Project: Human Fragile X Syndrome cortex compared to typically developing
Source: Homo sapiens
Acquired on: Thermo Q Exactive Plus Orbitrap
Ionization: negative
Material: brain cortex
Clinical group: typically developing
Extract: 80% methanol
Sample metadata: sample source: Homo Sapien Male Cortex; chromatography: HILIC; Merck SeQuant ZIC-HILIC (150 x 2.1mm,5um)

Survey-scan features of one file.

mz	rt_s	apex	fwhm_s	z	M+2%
85.883	90	6.3e4	6	-	-
337.206	90	4.9e4	17	-	-
419.279	90	3.9e4	10	2	-
871.475	90	3.7e4	6	2	-
328.184	90	3.1e4	22	-	-
636.352	90	4.8e4	29	1	-
489.607	90	4.4e4	7	3	-
770.924	91	2.2e5	10	2	-
85.772	91	2.1e5	10	-	-
87.329	91	2.0e5	9	-	-
87.385	91	1.9e5	9	-	-
816.456	91	1.7e5	12	2	-
85.827	91	1.7e5	9	-	-
802.441	91	1.5e5	12	2	-
720.898	91	1.3e5	9	2	-
784.940	91	1.3e5	10	2	-
81.658	91	1.3e5	7	-	-
757.915	91	1.1e5	9	2	-
762.946	91	9.4e4	10	2	-
87.441	91	7.7e4	9	-	-
85.770	91	5.2e4	9	-	-
87.328	91	5.0e4	13	-	-
87.384	91	4.5e4	9	-	-
85.826	91	4.2e4	9	-	-
81.770	91	3.9e4	7	-	-
83.216	91	3.7e4	7	-	-
934.662	91	3.1e4	7	-	-
81.657	91	3.1e4	7	-	-
799.963	93	2.1e5	12	2	-
775.953	93	1.0e5	10	2	-
358.242	93	4.7e4	22	-	-
370.296	93	3.1e4	19	-	-
327.180	93	1.4e5	20	-	-
327.191	93	6.5e4	21	-	-
938.485	94	3.3e5	10	2	-
864.485	94	9.3e4	6	-	-
91.029	94	7.2e4	7	-	-
283.251	94	5.9e4	19	-	-
94.498	94	4.8e4	7	-	-
397.226	94	4.3e4	19	-	-
283.277	94	4.2e4	22	-	-
337.185	94	3.5e4	18	-	-
533.289	94	3.5e4	20	-	-
309.174	96	1.9e5	14	1	-
399.679	96	7.9e4	23	2	-
279.164	96	7.0e4	16	-	-
609.985	96	3.7e4	4	-	-
270.252	96	3.4e4	25	-	-
509.289	96	3.1e5	19	1	-
483.273	96	2.2e5	19	1	-
337.133	96	1.3e5	13	1	-
511.305	96	9.6e4	20	-	-
555.273	96	7.5e4	19	1	-
531.274	96	6.5e4	15	-	-
590.310	96	5.3e4	26	1	-
600.977	96	4.4e4	13	-	-
83.024	97	3.1e5	7	-	-
131.035	97	1.5e5	7	-	-
171.066	97	1.4e5	9	-	-
159.066	97	1.2e5	7	-	-
321.211	97	1.0e5	22	-	-
864.985	97	7.2e4	12	-	-
464.315	97	7.1e4	29	-	-
103.724	97	6.5e4	6	-	-
260.638	97	6.3e4	13	-	-
279.614	97	5.9e4	13	-	-
481.258	97	5.5e4	16	-	-
283.138	97	4.2e4	14	-	-
525.283	97	3.0e4	14	-	-
275.169	97	1.6e5	13	1	-
307.159	97	1.2e5	13	-	-
303.200	97	7.1e4	13	-	-
376.185	97	4.6e4	18	-	-
295.228	97	3.9e4	36	-	-
958.518	99	1.6e5	14	2	-
342.265	99	1.2e5	16	-	-
269.131	99	1.1e5	11	-	-
918.058	99	1.0e5	13	-	-
353.199	99	9.8e4	29	1	-
284.223	99	9.3e4	16	1	-
584.358	99	9.2e4	32	1	-
746.036	99	7.1e4	9	-	-
928.974	99	7.0e4	13	-	-
966.531	99	6.9e4	9	-	-
904.971	99	6.2e4	10	-	-
279.127	99	6.0e4	10	-	-
307.195	99	5.7e4	23	-	-
323.169	99	5.5e4	17	-	-
485.280	99	3.2e4	19	-	-
295.175	99	3.2e4	16	-	-
312.255	99	3.2e4	7	-	-
608.321	99	8.3e4	26	1	-
228.205	99	8.0e4	19	-	-
585.305	99	6.3e4	20	-	-
600.642	99	5.2e4	9	-	-
507.273	99	4.4e4	15	-	-
599.281	99	3.7e4	23	-	-
277.145	99	3.1e4	14	-	-
103.669	100	2.6e5	12	-	-
355.161	100	2.5e5	26	1	-
